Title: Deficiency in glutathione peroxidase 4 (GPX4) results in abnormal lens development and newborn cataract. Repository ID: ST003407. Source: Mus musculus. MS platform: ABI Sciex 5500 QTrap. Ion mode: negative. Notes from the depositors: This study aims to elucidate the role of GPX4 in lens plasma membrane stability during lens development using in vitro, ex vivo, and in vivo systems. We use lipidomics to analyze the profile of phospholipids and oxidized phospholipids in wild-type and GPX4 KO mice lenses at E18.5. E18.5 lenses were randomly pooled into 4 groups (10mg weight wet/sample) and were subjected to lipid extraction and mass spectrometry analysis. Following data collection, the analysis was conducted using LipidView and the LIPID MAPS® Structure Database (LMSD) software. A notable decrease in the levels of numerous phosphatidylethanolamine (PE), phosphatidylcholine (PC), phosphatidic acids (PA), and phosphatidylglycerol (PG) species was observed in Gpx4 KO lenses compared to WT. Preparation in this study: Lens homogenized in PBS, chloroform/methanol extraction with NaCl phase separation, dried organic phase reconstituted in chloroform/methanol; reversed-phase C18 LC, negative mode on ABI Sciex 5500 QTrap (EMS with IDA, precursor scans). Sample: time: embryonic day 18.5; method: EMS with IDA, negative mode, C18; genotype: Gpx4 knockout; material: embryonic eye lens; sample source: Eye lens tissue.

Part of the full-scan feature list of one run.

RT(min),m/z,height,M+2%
1.52,213.0,2.2e7,-
1.52,270.9,1.5e7,-
1.52,267.0,1.1e7,-
1.57,211.0,1.9e7,-
1.57,209.0,1.8e7,-
1.57,270.9,1.5e7,-
2.15,473.3,1.5e8,22
2.15,281.4,3.5e7,-
2.16,283.3,5.6e7,-
2.16,253.4,1.2e7,-
2.40,201.9,1.3e7,-
4.14,214.3,1.2e7,-
4.55,299.3,3.1e7,-
4.67,300.3,7.5e6,-
4.73,473.3,1.2e8,-
4.77,474.3,3.8e7,-
4.82,299.3,7.0e7,-
4.83,217.1,8.0e6,-
5.02,281.4,2.0e7,-
5.02,473.3,1.6e7,-
5.02,255.2,1.2e7,-
5.11,221.3,4.0e6,-
5.16,299.3,1.1e8,-
5.16,300.3,3.8e7,-
5.16,255.3,7.5e6,-
5.35,283.2,1.2e7,-
5.68,283.3,6.0e6,-
6.59,501.2,7.5e6,-
6.61,668.5,1.6e7,-
6.63,255.4,5.0e7,-
6.91,303.4,5.0e7,-
7.02,509.3,1.0e7,-
7.05,239.2,1.8e7,-
7.15,223.2,1.1e7,-
7.15,304.3,4.0e6,-
7.86,255.4,1.2e7,-
7.89,281.4,1.9e7,-
8.44,359.2,1.0e7,-
8.53,915.5,4.5e6,-
8.65,427.3,1.4e7,-
8.69,233.2,1.1e7,-
8.87,361.2,8.5e6,-
8.90,359.3,2.5e7,-
8.90,427.2,2.2e7,-
8.90,428.3,1.2e7,-
9.43,312.4,4.2e7,-
9.43,283.4,2.0e7,-
9.43,233.2,9.0e6,-
9.48,313.4,1.1e7,-
9.63,293.2,3.0e6,-
9.85,312.4,8.5e7,-
10.40,884.5,1.8e7,-
10.43,883.5,1.6e7,-
11.40,886.5,5.2e7,-
11.46,885.5,8.0e7,-
11.56,788.5,7.0e6,-
11.65,747.6,1.0e7,-
11.69,766.6,1.4e7,-
11.71,687.6,2.2e7,-
11.75,716.5,5.4e7,-
11.78,690.5,1.7e7,-
11.87,743.5,1.0e7,-
11.92,716.6,4.4e7,-
11.99,742.6,2.6e7,-
12.05,714.5,6.0e6,-
12.08,320.4,4.5e7,-
12.08,590.3,2.4e7,-
12.08,768.7,1.0e7,-
12.09,822.5,1.6e7,-
12.09,717.6,9.0e6,-
12.10,824.5,7.0e6,-
12.11,798.6,9.4e7,-
12.13,772.6,8.3e7,-
12.13,775.6,3.3e7,-
12.13,227.4,2.6e7,-
12.13,253.3,1.8e7,-
12.13,726.6,1.5e7,-
12.14,722.6,8.0e7,-
12.14,749.6,6.6e7,-
12.14,748.6,6.2e7,-
12.14,790.6,3.2e7,-
12.15,816.6,8.0e7,-
12.15,255.4,2.9e7,-
12.15,673.5,1.0e7,-
12.15,672.6,9.5e6,-
12.16,792.5,2.3e7,-
12.16,698.6,1.8e7,-
12.20,217.3,2.0e7,-
12.21,205.2,4.5e6,-
12.22,800.6,1.4e7,-
12.24,743.6,3.0e7,-
12.24,255.4,1.6e7,-
12.32,742.6,5.9e7,-
12.32,717.5,3.2e7,-
12.35,239.1,2.1e7,-
12.37,766.6,2.6e7,-
12.39,716.6,3.4e7,-
12.41,767.5,1.4e7,-
12.42,743.5,2.0e7,-
12.43,255.3,5.5e6,-
12.54,253.3,1.8e7,-
12.54,700.6,1.7e7,-
12.54,750.5,1.3e7,-
12.54,245.1,5.0e6,-
12.55,726.5,2.9e7,-
12.63,717.6,1.2e7,-
12.65,205.2,5.5e6,-
12.67,700.6,1.4e7,-
12.70,701.6,3.7e7,-
12.72,742.5,1.2e7,-
12.80,239.3,8.0e6,-
12.91,281.2,6.0e6,-
12.95,746.6,1.0e7,-
12.97,700.6,3.2e7,-
12.98,728.6,1.4e7,-
13.02,770.6,2.0e7,-
13.06,716.7,1.2e7,-
13.09,794.5,9.5e6,-
13.10,742.5,1.4e7,-
13.11,700.5,1.2e7,-
13.13,745.6,4.2e7,-
13.15,718.6,5.7e7,-
13.15,770.6,3.0e7,-
13.19,744.6,8.2e7,-
13.21,719.6,2.9e7,-
13.31,719.6,4.2e7,-
13.38,746.7,1.3e7,-
13.43,719.6,3.5e7,-
13.56,745.6,2.4e7,-
13.62,719.5,2.6e7,-
13.78,239.2,6.0e6,-
13.81,744.6,2.6e7,-
13.81,718.5,1.7e7,-
13.91,719.5,1.4e7,-
13.98,718.6,1.2e7,-
14.00,744.6,2.3e7,-
14.12,217.1,7.5e6,-
14.15,719.5,4.0e6,-
14.18,239.2,7.5e6,-
14.23,772.6,1.8e7,-
14.28,718.6,2.3e7,-
14.31,746.5,2.2e7,-
14.33,798.8,9.0e6,-
14.39,746.6,1.4e7,-
14.39,718.6,9.5e6,-
14.44,249.2,3.5e6,-
14.51,746.5,1.2e7,-
14.53,745.6,1.4e7,-
14.54,718.6,7.0e6,-
14.60,772.7,3.0e7,-
14.64,744.6,1.2e7,-
14.71,746.5,1.7e7,-
14.76,797.7,1.8e7,-
14.79,772.7,1.6e7,-
14.83,718.6,8.5e6,-
14.93,251.2,5.0e6,-
14.98,239.2,7.0e6,-
15.03,772.6,1.9e7,-
15.04,746.6,9.5e6,-
15.13,718.6,1.2e7,-
15.17,773.7,9.5e6,-
15.21,746.5,7.0e6,-
15.43,730.6,2.5e6,-
15.45,718.6,7.5e6,-
15.45,797.6,4.5e6,-
15.55,239.2,6.0e6,-
15.61,772.6,9.0e6,-
15.87,744.5,7.0e6,-
16.52,249.2,7.0e6,-
16.56,239.1,8.0e6,-
16.90,239.2,8.0e6,-
17.21,279.0,8.0e6,-
17.23,219.1,1.6e7,-
